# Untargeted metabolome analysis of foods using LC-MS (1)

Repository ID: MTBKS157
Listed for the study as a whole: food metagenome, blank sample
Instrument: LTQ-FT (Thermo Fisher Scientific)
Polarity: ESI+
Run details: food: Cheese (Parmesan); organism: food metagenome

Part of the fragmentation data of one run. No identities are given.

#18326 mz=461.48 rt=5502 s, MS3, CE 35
abundant (> 33 %)	137.9105; 322.8862

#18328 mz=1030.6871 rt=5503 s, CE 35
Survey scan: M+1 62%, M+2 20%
abundant (> 33 %)	1013.2382
low abundance (≤ 8 %)	309.1359; 399.2391; 645.6589; 689.0714

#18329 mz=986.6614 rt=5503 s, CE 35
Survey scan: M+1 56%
abundant (> 33 %)	969.9226; 970.6080
less abundant (8–33 %)	387.4110; 442.2748; 843.2338; 926.9204; 968.7928
low abundance (≤ 8 %)	335.0339; 599.3972; 644.2600; 689.4588; 710.5454

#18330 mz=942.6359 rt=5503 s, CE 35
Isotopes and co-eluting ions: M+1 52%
abundant (> 33 %)	925.3707
less abundant (8–33 %)	342.3825; 573.5571; 837.5029; 924.5354
low abundance (≤ 8 %)	309.0505; 421.2692; 509.2708; 601.4014; 779.7110; 797.5131; 899.5425; 926.1359

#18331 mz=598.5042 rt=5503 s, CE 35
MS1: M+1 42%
abundant (> 33 %)	299.2624; 355.3265; 381.2759; 409.3980; 437.3109; 465.4261; 580.3808; 581.4400
less abundant (8–33 %)	253.2151; 327.2854; 353.2299; 411.4362; 463.4268; 579.7215
low abundance (≤ 8 %)	269.2233

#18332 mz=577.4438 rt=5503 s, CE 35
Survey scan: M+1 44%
abundant (> 33 %)	461.4329
less abundant (8–33 %)	349.2706; 355.0657; 377.2789; 383.4386; 405.4776; 411.4128; 433.4916; 439.4497; 459.2177; 503.9858; 519.5217; 560.0208
low abundance (≤ 8 %)	327.2288; 419.2711; 497.8792

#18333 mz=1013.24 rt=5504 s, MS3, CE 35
abundant (> 33 %)	800.9883
less abundant (8–33 %)	845.7308

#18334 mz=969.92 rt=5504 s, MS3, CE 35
abundant (> 33 %)	654.7372

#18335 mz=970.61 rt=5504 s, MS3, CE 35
abundant (> 33 %)	707.3083

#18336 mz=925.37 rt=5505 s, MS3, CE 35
abundant (> 33 %)	406.9409; 672.3377; 816.5957

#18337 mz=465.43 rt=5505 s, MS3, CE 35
abundant (> 33 %)	155.2412; 273.8297

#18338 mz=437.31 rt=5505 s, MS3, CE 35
abundant (> 33 %)	257.2296; 265.1578; 345.3264
